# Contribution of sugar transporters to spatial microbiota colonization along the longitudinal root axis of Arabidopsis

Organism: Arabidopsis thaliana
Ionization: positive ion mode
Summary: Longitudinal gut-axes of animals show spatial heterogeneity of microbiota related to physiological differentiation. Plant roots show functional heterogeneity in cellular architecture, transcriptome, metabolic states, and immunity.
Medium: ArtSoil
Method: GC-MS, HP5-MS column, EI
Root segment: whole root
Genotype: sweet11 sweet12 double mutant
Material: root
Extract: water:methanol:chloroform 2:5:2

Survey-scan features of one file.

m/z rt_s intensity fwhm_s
262.0 964 4.6e3 5
323.1 964 4.4e3 4
351.1 965 2.7e3 4
322.1 965 1.1e4 5
307.1 965 8.4e3 5
277.1 965 3.3e3 5
248.0 965 2.8e3 5
319.1 965 1.5e4 5
117.0 966 9.3e3 8
249.0 966 4.7e3 4
306.1 966 3.8e3 6
157.0 966 5.2e3 6
229.1 966 4.7e3 4
273.1 966 3.2e3 5
91.0 966 3.2e3 10
119.0 966 3.1e3 8
345.1 966 2.2e3 4
133.0 966 8.3e3 8
305.1 966 6.6e3 3
331.1 966 5.7e3 4
221.0 966 4.6e3 5
143.0 966 4.1e3 9
291.1 966 2.9e3 7
145.0 966 2.3e3 5
451.1 966 2.1e3 2
169.0 966 1.3e4 2
243.1 966 1.1e4 2
271.1 966 1.1e4 2
206.1 966 7.2e3 5
231.1 966 4.7e3 3
203.1 966 3.8e3 2
163.0 966 3.4e3 4
332.1 966 2.9e3 3
191.1 967 1.3e4 3
288.1 969 2.5e3 2
327.2 970 2.1e3 2
322.1 974 3.4e3 2
304.1 974 5.0e3 3
81.0 974 2.4e3 3
131.0 974 1.4e4 2
441.2 974 1.3e4 2
143.1 974 9.4e3 2
161.1 974 5.9e3 2
157.0 974 5.9e3 2
382.1 974 4.4e3 2
215.0 974 4.1e3 2
175.0 974 3.0e3 2
271.1 974 3.0e3 2
229.1 974 2.5e3 2
201.0 974 2.1e3 2
163.0 974 2.1e3 3
293.1 975 1.6e4 2
507.3 975 1.6e4 2
207.0 975 1.4e4 3
456.2 975 1.0e4 2
243.1 975 9.2e3 2
189.0 975 9.2e3 2
343.1 975 8.1e3 2
190.1 975 7.5e3 2
230.1 975 6.9e3 2
203.1 975 6.1e3 2
177.0 975 5.9e3 2
231.1 975 4.8e3 2
317.1 975 3.7e3 2
345.1 975 3.4e3 2
101.0 975 3.2e3 3
417.1 975 3.1e3 2
245.1 975 2.9e3 3
277.1 975 2.8e3 2
116.0 975 2.4e3 3
406.2 975 2.3e3 2
303.1 975 2.1e3 2
419.2 975 6.5e3 2
132.0 975 2.8e3 3
331.1 975 2.5e3 2
119.0 975 2.3e3 2
279.1 975 2.3e3 2
379.1 975 2.1e3 2
355.1 976 1.5e4 2
281.0 976 9.2e3 2
341.1 976 2.9e3 4
429.1 976 2.8e3 2
233.1 976 5.5e3 2
232.1 976 1.8e4 2
358.1 976 1.0e4 2
132.0 981 3.5e3 2
117.0 981 6.3e3 2
327.2 982 5.7e3 2
361.1 985 2.7e3 2
205.1 986 1.2e4 2
103.0 986 6.3e3 3
129.0 986 3.4e3 4
157.0 986 3.1e3 2
262.0 986 2.5e3 2
89.0 986 2.4e3 4
327.3 986 1.6e4 2
97.0 986 2.3e3 2
357.1 988 2.8e3 2
305.1 988 2.4e3 2
290.1 989 6.0e3 2
